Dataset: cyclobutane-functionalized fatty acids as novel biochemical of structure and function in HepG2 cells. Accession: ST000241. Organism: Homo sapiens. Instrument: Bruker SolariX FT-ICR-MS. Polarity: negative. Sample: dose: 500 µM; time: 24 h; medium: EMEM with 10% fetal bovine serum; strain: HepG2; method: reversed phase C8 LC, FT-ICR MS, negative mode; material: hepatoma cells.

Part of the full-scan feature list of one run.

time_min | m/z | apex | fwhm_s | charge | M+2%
3.44 | 487.299 | 2.6e5 | 10 | - | -
10.83 | 473.269 | 3.3e5 | 8 | 1 | -
11.48 | 449.144 | 2.0e5 | 13 | - | -
12.57 | 499.164 | 1.8e5 | 13 | - | -
12.60 | 619.358 | 7.7e5 | 9 | 1 | -
12.67 | 431.179 | 1.9e5 | 10 | - | -
13.76 | 701.396 | 2.4e5 | 11 | 1 | -
14.82 | 828.555 | 1.5e5 | 23 | - | -
14.88 | 847.483 | 2.4e5 | 10 | - | -
14.92 | 848.486 | 1.7e5 | 8 | - | -
16.21 | 500.271 | 1.8e5 | 12 | - | -
16.22 | 806.571 | 6.7e5 | 20 | 1 | 13
16.22 | 830.570 | 3.5e5 | 13 | - | -
16.25 | 828.554 | 3.7e5 | 16 | - | -
16.25 | 749.564 | 2.5e5 | 15 | 1 | -
16.27 | 299.199 | 1.8e6 | 5 | - | -
16.27 | 219.174 | 3.1e5 | 5 | - | -
16.27 | 826.539 | 1.9e5 | 9 | - | -
16.33 | 299.199 | 2.9e6 | 5 | 1 | -
16.33 | 599.400 | 1.7e6 | 14 | 1 | 14
16.34 | 1060.758 | 2.5e5 | 10 | 1 | -
16.34 | 829.558 | 2.0e5 | 16 | - | -
16.34 | 803.543 | 1.6e5 | 14 | - | -
16.43 | 299.199 | 3.2e6 | 10 | 1 | -
16.43 | 621.380 | 7.9e5 | 10 | 1 | 14
16.48 | 639.429 | 1.7e6 | 11 | 1 | 12
16.54 | 679.459 | 1.7e5 | 10 | - | -
16.58 | 340.233 | 1.6e5 | 16 | - | -
16.60 | 339.230 | 3.7e5 | 13 | - | -
16.78 | 776.525 | 1.6e5 | 26 | - | -
17.00 | 957.514 | 2.1e5 | 10 | - | -
17.02 | 854.568 | 1.5e5 | 16 | - | -
17.21 | 831.573 | 1.8e5 | 50 | - | -
17.30 | 826.538 | 1.9e5 | 71 | - | -
17.42 | 830.570 | 3.2e5 | 41 | - | -
17.59 | 452.272 | 4.3e5 | 10 | 1 | -
17.72 | 790.541 | 1.6e5 | 28 | - | -
17.89 | 491.288 | 3.6e5 | 13 | - | -
17.92 | 301.215 | 2.4e5 | 17 | - | -
17.95 | 339.230 | 3.9e5 | 12 | - | -
18.01 | 478.287 | 5.3e5 | 12 | - | -
18.05 | 301.215 | 3.0e5 | 8 | - | -
18.16 | 599.309 | 1.6e5 | 8 | - | -
18.25 | 444.293 | 2.0e5 | 12 | - | -
18.34 | 443.290 | 6.0e5 | 12 | - | -
18.56 | 826.538 | 1.7e5 | 50 | - | -
18.65 | 776.526 | 1.6e5 | 18 | - | -
18.74 | 504.196 | 2.2e5 | 12 | 1 | -
18.95 | 303.230 | 2.3e5 | 12 | - | -
19.11 | 303.231 | 3.5e5 | 15 | 1 | -
19.11 | 804.558 | 1.7e5 | 32 | - | -
19.23 | 504.302 | 4.7e5 | 10 | 1 | -
19.28 | 540.322 | 5.5e5 | 22 | 1 | -
19.37 | 790.541 | 2.2e5 | 96 | - | -
19.41 | 480.303 | 6.7e5 | 11 | - | -
19.47 | 808.578 | 1.8e5 | 33 | - | -
19.65 | 255.231 | 3.0e5 | 7 | - | -
19.70 | 566.337 | 1.8e5 | 25 | - | -
19.72 | 255.231 | 6.8e5 | 4 | 1 | -
19.77 | 255.231 | 8.1e5 | 5 | 1 | -
19.77 | 511.465 | 1.7e5 | 8 | - | -
19.86 | 281.247 | 2.9e5 | 10 | - | -
19.95 | 281.247 | 4.5e5 | 5 | - | -
20.02 | 563.495 | 1.8e5 | 8 | - | -
20.05 | 281.247 | 8.5e5 | 9 | 1 | -
20.05 | 804.542 | 1.7e5 | 71 | - | -
20.14 | 465.298 | 1.6e5 | 13 | - | -
20.26 | 807.575 | 5.7e5 | 190 | - | -
20.34 | 832.587 | 2.3e5 | 51 | - | -
20.43 | 803.543 | 9.5e5 | 120 | - | -
20.55 | 806.571 | 1.1e6 | 196 | - | -
20.58 | 828.554 | 9.3e5 | 141 | - | -
20.65 | 802.540 | 1.7e6 | 134 | - | -
20.73 | 829.557 | 4.9e5 | 108 | - | -
20.73 | 802.560 | 1.6e5 | 39 | - | -
20.86 | 827.082 | 1.6e5 | 9 | - | -
21.10 | 307.262 | 2.6e5 | 14 | 1 | -
21.13 | 283.262 | 3.6e5 | 5 | - | -
21.22 | 283.262 | 7.7e5 | 5 | - | -
21.28 | 283.262 | 8.9e5 | 8 | 1 | -
21.28 | 854.568 | 3.3e5 | 113 | - | -
21.29 | 567.526 | 1.6e5 | 13 | - | -
21.31 | 592.351 | 1.9e5 | 30 | - | -
21.44 | 775.578 | 3.5e5 | 29 | - | -
21.56 | 776.581 | 1.8e5 | 20 | - | -
21.64 | 855.571 | 2.3e5 | 34 | - | -
21.68 | 804.575 | 1.7e5 | 17 | - | -
21.76 | 297.278 | 1.6e6 | 5 | - | -
21.80 | 298.281 | 6.9e5 | 3 | - | -
21.83 | 297.271 | 1.5e5 | 16 | - | -
21.88 | 297.278 | 5.4e6 | 6 | 1 | -
21.95 | 595.545 | 4.5e5 | 6 | 1 | -
21.95 | 595.540 | 2.0e5 | 14 | - | -
21.97 | 1030.808 | 2.0e5 | 11 | 1 | -
21.98 | 297.278 | 9.7e6 | 8 | 1 | 2
21.98 | 595.556 | 6.4e6 | 10 | 1 | 10
21.98 | 198.528 | 3.4e5 | 11 | 3 | -
21.98 | 596.570 | 2.0e5 | 11 | - | -
22.00 | 1056.821 | 6.7e5 | 13 | 1 | -
22.01 | 1082.835 | 2.0e5 | 18 | - | -
22.02 | 297.278 | 8.6e6 | 4 | - | -
22.11 | 719.518 | 3.3e5 | 30 | 1 | -
22.23 | 806.557 | 3.8e5 | 39 | - | -
22.25 | 830.570 | 9.8e5 | 47 | - | -
22.25 | 804.536 | 2.6e5 | 33 | - | -
22.31 | 804.575 | 2.6e5 | 44 | 1 | -
22.31 | 880.582 | 2.2e5 | 33 | 1 | -
22.35 | 775.578 | 2.6e5 | 32 | - | -
22.40 | 779.544 | 4.3e5 | 35 | - | -
22.46 | 804.556 | 3.1e6 | 44 | - | -
22.46 | 268.203 | 1.9e5 | 42 | - | -
22.47 | 831.573 | 5.5e5 | 47 | - | -
22.50 | 805.559 | 1.5e6 | 43 | - | -
22.52 | 832.574 | 1.7e5 | 35 | - | -
22.55 | 778.541 | 7.8e5 | 43 | - | -
22.55 | 745.532 | 2.2e5 | 27 | - | -
22.68 | 804.536 | 1.9e5 | 11 | - | -
23.03 | 817.481 | 2.7e5 | 6 | 1 | -
23.32 | 748.496 | 3.4e5 | 28 | - | -
23.35 | 956.532 | 2.9e5 | 8 | 1 | -
23.35 | 804.575 | 1.6e5 | 70 | - | -
23.37 | 806.558 | 2.8e5 | 44 | - | -
23.37 | 804.536 | 2.1e5 | 47 | - | -
23.43 | 749.499 | 1.8e5 | 40 | - | -
23.44 | 805.559 | 1.2e6 | 69 | - | -
23.46 | 778.541 | 8.1e5 | 76 | - | -
23.52 | 774.510 | 3.2e5 | 50 | 1 | -
23.61 | 807.576 | 1.8e5 | 77 | - | -
23.64 | 881.494 | 3.2e5 | 8 | 1 | -
23.64 | 802.540 | 1.8e5 | 41 | - | -
23.70 | 857.495 | 1.6e6 | 11 | 1 | 21
23.71 | 779.545 | 3.9e5 | 68 | - | -
23.74 | 882.598 | 6.9e5 | 124 | - | -
23.77 | 883.509 | 2.2e6 | 10 | 1 | 19
23.83 | 806.477 | 2.1e5 | 13 | - | -
23.92 | 832.492 | 3.0e5 | 15 | - | -
23.97 | 769.484 | 2.2e5 | 12 | 1 | -
24.04 | 760.474 | 3.6e5 | 10 | 1 | -
24.06 | 883.601 | 4.0e5 | 119 | - | -
24.07 | 933.522 | 2.6e5 | 9 | 1 | -
24.10 | 745.485 | 2.6e5 | 6 | - | -
24.10 | 871.510 | 1.7e5 | 11 | 1 | -
24.13 | 984.562 | 2.1e5 | 9 | - | -
24.15 | 850.537 | 3.6e5 | 59 | - | -
24.16 | 771.499 | 3.2e5 | 14 | 1 | -
24.19 | 782.479 | 4.2e5 | 13 | 1 | -
24.19 | 943.482 | 2.5e5 | 9 | 1 | -
24.19 | 851.540 | 2.2e5 | 36 | - | -
24.21 | 733.533 | 2.4e5 | 38 | - | -
24.21 | 823.528 | 1.8e5 | 9 | - | -
24.22 | 884.512 | 1.6e5 | 8 | - | -
24.24 | 710.461 | 1.7e5 | 16 | - | -
24.25 | 808.493 | 3.7e5 | 15 | - | -
24.28 | 893.470 | 1.7e5 | 13 | - | -
24.28 | 867.455 | 1.6e5 | 8 | - | -
24.30 | 857.495 | 4.2e5 | 10 | 1 | -
24.30 | 554.470 | 1.8e5 | 12 | 1 | -
24.31 | 809.496 | 1.7e5 | 28 | - | -
24.33 | 922.583 | 6.2e5 | 10 | 1 | -
24.34 | 859.510 | 2.8e6 | 13 | 1 | 14
24.34 | 303.197 | 2.1e5 | 9 | 3 | -
24.34 | 286.523 | 1.6e5 | 13 | 3 | -
24.36 | 909.523 | 3.6e6 | 9 | 1 | 17
24.36 | 833.497 | 5.2e5 | 10 | - | -
24.39 | 732.465 | 4.5e5 | 21 | 1 | -
24.40 | 736.475 | 1.3e6 | 13 | 1 | 12
24.44 | 758.479 | 4.1e5 | 16 | 1 | -
24.44 | 887.507 | 1.7e5 | 6 | - | -
24.46 | 885.587 | 1.5e5 | 8 | - | -
24.47 | 1771.983 | 2.8e5 | 8 | 1 | 70
24.47 | 867.456 | 1.7e5 | 10 | 1 | -
24.49 | 885.525 | 1.3e7 | 10 | 1 | 16
24.49 | 295.196 | 8.1e5 | 6 | 3 | -
24.49 | 760.540 | 2.7e5 | 9 | 1 | -
24.49 | 442.786 | 2.0e5 | 11 | 2 | -
24.50 | 874.530 | 1.5e5 | 6 | - | -
24.52 | 884.604 | 1.5e5 | 88 | - | -
24.53 | 686.462 | 3.8e5 | 13 | 1 | -
24.55 | 906.589 | 3.7e5 | 9 | 1 | -
24.61 | 858.505 | 2.2e5 | 16 | - | -
24.64 | 924.598 | 1.6e5 | 8 | - | -
24.65 | 797.514 | 4.7e5 | 9 | 1 | -
24.68 | 808.469 | 1.7e5 | 73 | - | -
24.71 | 744.546 | 3.2e5 | 9 | - | -
24.71 | 787.491 | 1.6e5 | 14 | - | -
24.73 | 873.525 | 7.1e5 | 9 | 1 | -
24.76 | 786.488 | 4.1e5 | 9 | - | -
24.77 | 563.332 | 1.7e5 | 12 | - | -
24.79 | 747.501 | 1.6e6 | 9 | 1 | 11
24.80 | 834.507 | 2.8e6 | 16 | 1 | 16
24.82 | 799.529 | 3.6e5 | 11 | - | -
24.82 | 1012.592 | 2.7e5 | 10 | 1 | -
24.85 | 919.483 | 5.2e5 | 13 | 1 | 31
24.86 | 908.605 | 1.6e5 | 9 | - | -
24.88 | 899.540 | 1.6e5 | 22 | - | -
24.91 | 762.489 | 2.2e6 | 13 | 1 | 10
24.92 | 921.501 | 2.7e5 | 8 | - | -
24.94 | 788.504 | 2.5e6 | 12 | 1 | 17
24.94 | 911.539 | 2.0e6 | 10 | 1 | -
24.97 | 788.485 | 2.2e5 | 13 | 1 | -
25.00 | 885.525 | 2.2e6 | 10 | 1 | -
25.03 | 895.485 | 6.3e5 | 9 | 1 | 30
25.03 | 758.480 | 4.1e5 | 22 | - | -
25.09 | 887.540 | 1.5e7 | 9 | 1 | 15
25.09 | 295.868 | 9.4e5 | 9 | 3 | -
25.09 | 784.494 | 4.5e5 | 32 | 1 | -
25.09 | 1776.011 | 3.1e5 | 7 | 1 | 59
25.09 | 759.483 | 2.4e5 | 13 | - | -
25.09 | 443.794 | 2.2e5 | 9 | 2 | -
25.09 | 1628.000 | 1.9e5 | 13 | 1 | -
25.09 | 1653.015 | 1.6e5 | 17 | 1 | -
25.10 | 582.500 | 2.0e6 | 10 | - | -
25.12 | 246.178 | 2.2e5 | 6 | - | -
25.13 | 861.526 | 2.2e6 | 13 | 1 | 14
25.13 | 712.476 | 6.6e5 | 30 | 1 | -
25.13 | 1627.002 | 1.8e5 | 13 | - | -
25.13 | 1699.005 | 1.7e5 | 4 | - | -
25.13 | 955.523 | 1.5e5 | 12 | - | -
25.15 | 583.503 | 6.7e5 | 13 | 1 | -
25.15 | 950.613 | 3.3e5 | 13 | 1 | -
25.15 | 599.489 | 1.8e5 | 14 | - | -
25.16 | 810.508 | 2.9e6 | 16 | 1 | 15
25.16 | 270.187 | 1.8e5 | 16 | 3 | -
25.19 | 810.488 | 2.5e5 | 15 | 1 | -
25.21 | 875.541 | 3.9e5 | 11 | 1 | 29
25.21 | 734.481 | 2.0e5 | 20 | - | -
25.24 | 246.178 | 6.3e5 | 3 | - | -
25.25 | 901.555 | 2.6e5 | 10 | - | -
25.25 | 369.262 | 1.5e5 | 13 | 2 | -
25.27 | 738.491 | 1.1e7 | 13 | 1 | 12
25.27 | 1549.965 | 1.6e5 | 11 | - | -
25.28 | 246.178 | 6.6e5 | 7 | 3 | -
25.28 | 863.542 | 6.6e5 | 10 | 1 | -
25.30 | 254.851 | 7.1e5 | 6 | 3 | -
25.30 | 1503.963 | 4.8e5 | 9 | 1 | 65
25.30 | 767.514 | 3.6e5 | 13 | - | -
25.30 | 1477.952 | 3.0e5 | 11 | 1 | -
25.30 | 765.477 | 1.9e5 | 9 | - | -
25.31 | 760.495 | 1.8e6 | 26 | 1 | -
25.31 | 825.543 | 3.4e5 | 10 | - | -
25.31 | 738.526 | 1.9e5 | 13 | - | -
25.33 | 584.516 | 1.9e5 | 13 | - | -
25.34 | 764.505 | 1.4e7 | 13 | 1 | 12
25.34 | 254.851 | 7.6e5 | 7 | 3 | -
25.34 | 382.270 | 2.1e5 | 12 | 2 | -
25.34 | 746.495 | 1.6e5 | 10 | 1 | -
25.36 | 1529.982 | 5.3e5 | 9 | 1 | 57
25.36 | 1467.023 | 1.8e5 | 16 | 1 | -
25.36 | 1525.972 | 1.8e5 | 15 | - | -
25.37 | 762.501 | 2.3e5 | 21 | - | -
25.37 | 581.516 | 2.0e5 | 9 | - | -
25.39 | 1480.968 | 1.6e5 | 20 | - | -
25.40 | 1453.954 | 1.9e5 | 13 | - | -
25.40 | 848.477 | 1.8e5 | 13 | 1 | -
25.43 | 724.314 | 2.9e5 | 11 | 1 | -
25.43 | 865.532 | 2.1e5 | 6 | - | -
25.43 | 832.489 | 1.6e5 | 15 | - | -
25.45 | 828.544 | 2.1e5 | 58 | - | -
25.45 | 1454.956 | 1.6e5 | 10 | - | -
25.46 | 826.538 | 1.1e6 | 101 | - | -
25.46 | 1066.635 | 9.4e5 | 8 | 1 | 26
25.46 | 947.513 | 6.7e5 | 7 | 1 | 31
25.46 | 798.509 | 1.8e5 | 55 | - | -
25.46 | 750.512 | 1.6e5 | 15 | - | -
25.48 | 1269.697 | 2.5e5 | 6 | 1 | -
25.49 | 1040.621 | 7.2e5 | 7 | 1 | 27
25.49 | 714.472 | 3.5e5 | 20 | 1 | -
25.51 | 837.526 | 6.9e5 | 19 | 1 | -
25.51 | 1479.964 | 1.7e5 | 27 | - | -
25.52 | 688.478 | 2.4e6 | 13 | 1 | 11
25.54 | 786.510 | 1.7e6 | 21 | 1 | 13
25.55 | 836.523 | 1.4e6 | 18 | - | -
25.55 | 726.492 | 3.6e5 | 16 | - | -
25.57 | 714.477 | 6.7e5 | 13 | 1 | -
25.57 | 238.178 | 5.0e5 | 7 | 3 | -
25.57 | 714.466 | 2.8e5 | 6 | - | -
25.57 | 916.575 | 1.7e5 | 12 | - | -
25.58 | 715.511 | 2.6e5 | 16 | - | -
25.58 | 1429.955 | 2.2e5 | 10 | 1 | -
25.60 | 714.492 | 8.3e6 | 14 | 1 | 10
25.60 | 727.495 | 2.2e5 | 9 | - | -
25.60 | 687.482 | 1.6e5 | 14 | - | -
25.61 | 238.178 | 5.0e5 | 8 | 3 | -
25.61 | 246.850 | 3.4e5 | 6 | - | -
25.63 | 923.515 | 3.6e5 | 9 | 1 | -
25.63 | 1277.757 | 2.5e5 | 9 | 1 | -
25.64 | 1629.015 | 2.3e5 | 8 | 1 | -
25.65 | 913.554 | 5.5e6 | 9 | 1 | 19
25.65 | 814.518 | 3.1e6 | 12 | 1 | 16
25.65 | 752.506 | 7.2e5 | 18 | - | -
25.65 | 852.553 | 4.5e5 | 112 | 1 | -
25.65 | 1024.627 | 3.3e5 | 8 | 1 | -
25.65 | 304.540 | 3.0e5 | 9 | 3 | -
25.65 | 271.524 | 1.9e5 | 12 | 3 | -
25.65 | 1455.971 | 1.8e5 | 14 | 1 | 82
25.67 | 1251.745 | 2.2e5 | 6 | 1 | 40
25.67 | 1655.030 | 1.7e5 | 16 | 1 | -
25.70 | 246.850 | 5.1e5 | 5 | - | -
25.70 | 741.527 | 3.1e5 | 20 | - | -
25.71 | 753.509 | 3.6e5 | 17 | - | -
25.71 | 740.471 | 1.6e5 | 21 | - | -
25.71 | 1527.990 | 1.6e5 | 22 | - | -
25.73 | 855.572 | 5.4e5 | 85 | - | -
25.73 | 1443.021 | 1.6e5 | 13 | - | -
25.74 | 812.524 | 2.6e6 | 41 | 1 | -
25.77 | 824.479 | 2.6e5 | 12 | 1 | -
25.77 | 1631.030 | 1.8e5 | 21 | - | -
25.77 | 1682.044 | 1.5e5 | 8 | - | -
25.79 | 1054.636 | 2.7e5 | 9 | 1 | -
25.79 | 957.539 | 2.0e5 | 6 | - | -
25.80 | 889.556 | 7.4e6 | 10 | 1 | 17
25.80 | 827.542 | 5.9e5 | 90 | - | -
25.80 | 296.540 | 4.4e5 | 9 | 3 | -
25.80 | 722.497 | 4.1e5 | 13 | 1 | -
25.80 | 778.519 | 2.1e5 | 12 | 1 | -
25.82 | 748.511 | 4.2e5 | 13 | - | -
25.83 | 1632.037 | 2.4e5 | 11 | 1 | -
25.85 | 800.525 | 6.0e5 | 83 | - | -
25.85 | 1681.042 | 2.0e5 | 6 | - | -
25.86 | 747.548 | 3.5e6 | 127 | - | -
25.88 | 610.530 | 4.1e5 | 11 | 1 | -
25.88 | 663.507 | 3.6e5 | 14 | 1 | -
25.89 | 838.538 | 5.7e5 | 23 | - | -
25.89 | 1004.657 | 2.6e5 | 13 | - | -
25.89 | 749.514 | 2.5e5 | 12 | - | -
25.89 | 613.493 | 2.2e5 | 7 | - | -
25.91 | 775.514 | 5.7e5 | 73 | - | -
25.91 | 637.492 | 3.4e5 | 13 | - | -
25.91 | 636.545 | 1.6e5 | 13 | - | -
25.92 | 978.643 | 7.3e5 | 9 | 1 | -
25.94 | 839.541 | 3.0e5 | 22 | 1 | -
25.94 | 1005.660 | 1.6e5 | 11 | - | -
25.95 | 774.510 | 1.2e6 | 94 | - | -
25.95 | 747.531 | 2.8e5 | 81 | - | -
25.95 | 747.566 | 2.5e5 | 118 | - | -
25.95 | 666.526 | 1.8e5 | 16 | - | -
25.95 | 638.496 | 1.6e5 | 18 | - | -
25.98 | 748.552 | 1.5e6 | 124 | 1 | -
25.98 | 854.568 | 9.3e5 | 110 | - | -
26.00 | 801.528 | 3.1e5 | 70 | - | -
26.00 | 807.575 | 1.6e5 | 41 | - | -
26.01 | 816.534 | 3.8e5 | 20 | - | -
26.01 | 702.493 | 3.4e5 | 15 | 1 | -
26.01 | 640.511 | 2.8e5 | 12 | - | -
26.01 | 249.198 | 2.0e5 | 126 | - | -
26.03 | 263.523 | 5.3e5 | 13 | 3 | -
26.03 | 729.511 | 3.5e5 | 14 | - | -
26.03 | 790.549 | 2.8e5 | 19 | 1 | -
26.04 | 1068.651 | 6.2e5 | 9 | 1 | 19
26.04 | 774.466 | 2.9e5 | 12 | 1 | -
26.04 | 988.664 | 1.8e5 | 12 | - | -
26.06 | 790.520 | 9.2e6 | 19 | 1 | 12
26.06 | 255.523 | 6.7e5 | 7 | - | -
26.06 | 1582.001 | 2.5e5 | 11 | - | -
26.06 | 748.452 | 2.0e5 | 13 | - | -
26.06 | 858.503 | 1.7e5 | 22 | 1 | -
26.07 | 639.508 | 6.1e5 | 14 | - | -
26.07 | 263.523 | 5.3e5 | 8 | 3 | -
26.07 | 1553.999 | 1.9e5 | 24 | 1 | -
26.09 | 728.507 | 8.4e5 | 17 | - | -
26.09 | 752.343 | 5.3e5 | 11 | 1 | -
26.09 | 1531.997 | 3.3e5 | 14 | 1 | -
26.10 | 1558.006 | 5.1e5 | 10 | 1 | 48
26.10 | 609.546 | 2.6e5 | 11 | - | -
26.10 | 766.472 | 1.6e5 | 9 | - | -
26.12 | 962.649 | 3.3e5 | 9 | 1 | -
26.15 | 255.857 | 4.0e5 | 4 | - | -
26.16 | 1495.993 | 2.5e5 | 24 | - | -
26.16 | 713.497 | 1.7e5 | 11 | - | -
26.16 | 1580.002 | 1.6e5 | 24 | - | -
26.21 | 726.500 | 1.9e5 | 7 | - | -
26.21 | 807.575 | 1.6e5 | 13 | - | -
26.22 | 723.481 | 2.4e5 | 18 | - | -
26.25 | 834.505 | 4.0e5 | 21 | - | -
26.25 | 1469.040 | 3.9e5 | 18 | - | -
26.25 | 725.497 | 2.8e5 | 13 | - | -
26.25 | 1522.013 | 2.1e5 | 34 | - | -
26.25 | 1018.671 | 2.1e5 | 11 | 1 | -
26.25 | 1050.695 | 1.9e5 | 9 | 1 | -
26.27 | 699.482 | 2.8e5 | 8 | - | -
26.28 | 1507.995 | 9.5e5 | 13 | - | -
26.28 | 1496.996 | 2.0e5 | 23 | - | -
26.30 | 766.521 | 2.6e7 | 20 | 1 | 13
26.30 | 714.492 | 2.0e6 | 15 | 1 | -
26.30 | 1534.014 | 1.6e6 | 12 | 1 | 50
26.30 | 383.264 | 2.4e5 | 17 | 2 | -
26.30 | 1499.012 | 2.4e5 | 39 | - | -
26.30 | 1472.000 | 1.9e5 | 43 | - | -
26.30 | 1526.042 | 1.7e5 | 16 | - | -
26.30 | 153.316 | 1.6e5 | 16 | - | -
26.31 | 255.523 | 1.5e6 | 20 | 3 | -
26.31 | 383.278 | 3.8e5 | 19 | 2 | -
26.31 | 1470.042 | 3.6e5 | 21 | 1 | -
26.31 | 1561.020 | 1.6e5 | 22 | - | -
26.31 | 767.571 | 1.6e5 | 7 | - | -
26.33 | 1508.998 | 8.0e5 | 18 | 1 | -
26.33 | 767.486 | 2.2e5 | 21 | - | -
26.33 | 829.513 | 1.7e5 | 26 | - | -
26.33 | 766.456 | 1.6e5 | 14 | - | -
26.33 | 370.270 | 1.6e5 | 15 | 2 | -
